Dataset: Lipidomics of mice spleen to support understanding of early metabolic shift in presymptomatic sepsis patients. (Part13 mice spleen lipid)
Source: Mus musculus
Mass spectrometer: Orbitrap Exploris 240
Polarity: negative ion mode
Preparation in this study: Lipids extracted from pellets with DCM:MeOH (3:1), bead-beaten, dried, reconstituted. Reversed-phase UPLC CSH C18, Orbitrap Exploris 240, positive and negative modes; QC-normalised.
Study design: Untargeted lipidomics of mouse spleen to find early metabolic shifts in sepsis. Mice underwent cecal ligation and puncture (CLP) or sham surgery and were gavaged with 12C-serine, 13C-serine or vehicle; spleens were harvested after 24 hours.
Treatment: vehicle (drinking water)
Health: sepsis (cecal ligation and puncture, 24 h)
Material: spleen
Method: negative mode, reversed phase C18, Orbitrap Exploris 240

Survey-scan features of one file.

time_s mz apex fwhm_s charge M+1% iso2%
702 700.528 8.6e5 13 1 43 11
704 215.868 6.9e5 11 - - -
704 205.988 5.3e5 3 - - -
704 217.866 4.4e5 30 - - -
704 352.853 4.2e5 3 - - -
704 229.920 3.7e5 109 - - -
704 227.894 3.4e5 3 - - -
704 241.946 3.3e5 3 - - -
704 231.932 2.9e5 3 - - -
704 231.918 2.6e5 29 - - -
704 204.980 1.2e5 5 - - -
704 262.858 1.0e5 4 - - -
705 792.554 4.6e5 12 1 47 15
707 778.574 1.9e5 17 1 49 12
708 768.554 7.8e5 12 1 47 17
710 1028.159 2.0e5 21 - - -
713 1029.158 1.3e5 19 1 49 -
715 255.822 2.4e5 151 - - -
716 880.501 3.8e5 12 1 48 -
716 1016.476 1.3e5 12 1 46 -
716 882.622 3.7e5 13 1 54 -
717 808.502 1.3e5 13 - - -
717 848.511 1.1e5 12 1 57 -
718 948.489 2.3e5 13 1 52 -
718 886.518 1.9e5 13 1 56 20
718 818.531 5.9e5 13 1 55 14
722 219.892 1.4e5 113 - - -
722 803.628 5.9e5 13 1 54 -
722 829.643 2.1e5 12 1 56 20
723 341.049 2.6e5 153 - - -
723 965.194 2.1e5 16 - - -
724 1029.194 2.2e5 11 1 102 56
724 1001.171 1.6e5 12 - - -
724 1004.170 1.5e5 11 1 66 -
724 1083.188 1.5e5 11 1 45 -
725 1011.200 6.8e5 11 1 92 89
725 1079.188 4.0e5 12 1 94 94
725 893.155 1.6e5 12 - - -
725 297.869 1.1e5 147 - - -
726 1100.089 2.3e5 10 1 82 109
726 726.544 1.9e5 22 1 47 16
726 780.554 1.7e5 11 1 49 -
726 1138.064 1.9e5 12 1 75 62
726 1002.172 1.8e5 11 - - -
726 894.156 1.5e5 12 1 76 48
726 1092.059 1.2e5 11 1 95 73
727 1003.170 2.0e5 11 - - -
727 966.195 1.9e5 16 1 89 -
727 1015.198 1.9e5 13 1 51 -
727 203.087 1.3e5 29 - - -
728 1028.191 2.5e5 7 - - -
728 1082.190 2.2e5 12 - - -
728 1127.169 2.0e5 11 1 101 92
728 1136.066 1.4e5 9 1 93 -
728 702.544 1.1e5 16 - - -
730 874.578 1.7e5 13 - - -
732 1025.161 4.3e5 13 1 95 96
733 1198.029 1.2e5 9 - - -
750 726.544 3.9e5 12 1 51 18
750 924.649 1.4e5 12 - - -
752 752.559 8.1e5 12 1 43 12
752 923.646 2.4e5 14 - - -
753 1025.161 3.0e5 11 1 93 93
753 1007.235 1.6e5 9 1 78 79
753 1040.090 1.5e5 12 1 54 -
753 985.617 1.3e5 12 - - -
753 1051.118 1.1e5 12 - - -
753 1096.106 1.1e5 10 1 66 -
753 1141.144 1.6e5 13 1 73 78
754 1036.095 5.6e5 12 1 72 69
754 1034.097 3.6e5 11 1 79 -
754 1064.188 2.9e5 7 1 79 60
754 352.853 1.2e5 3 - - -
754 1070.206 1.0e5 8 1 67 -
755 833.610 6.4e5 28 1 28 -
755 900.593 1.6e5 26 1 51 19
755 829.644 1.5e5 15 1 67 -
755 1162.052 1.1e5 12 1 90 62
755 1139.153 1.3e5 12 1 84 -
759 1052.174 1.0e5 9 - - -
759 778.575 1.5e5 14 - - -
760 1062.066 1.0e5 10 1 75 65
765 1092.058 4.7e5 12 1 78 -
765 1095.056 2.0e5 11 1 55 32
765 570.846 1.2e5 124 - - -
766 1082.178 8.4e5 12 1 68 42
766 304.914 7.3e5 238 1 8 -
766 1004.170 6.1e5 11 1 66 36
766 1100.089 5.9e5 12 - - -
766 1028.191 4.9e5 12 1 90 85
766 1015.198 4.1e5 11 1 47 22
766 893.155 2.2e5 14 - - -
766 201.802 1.0e5 31 - - -
767 1001.171 7.1e5 11 1 91 -
767 1090.060 3.2e5 13 - - -
767 372.901 1.8e5 155 - - -
767 1105.083 1.8e5 12 - - -
767 203.087 1.6e5 26 - - -
767 1024.178 1.3e5 11 - - -
767 220.814 1.1e5 31 - - -
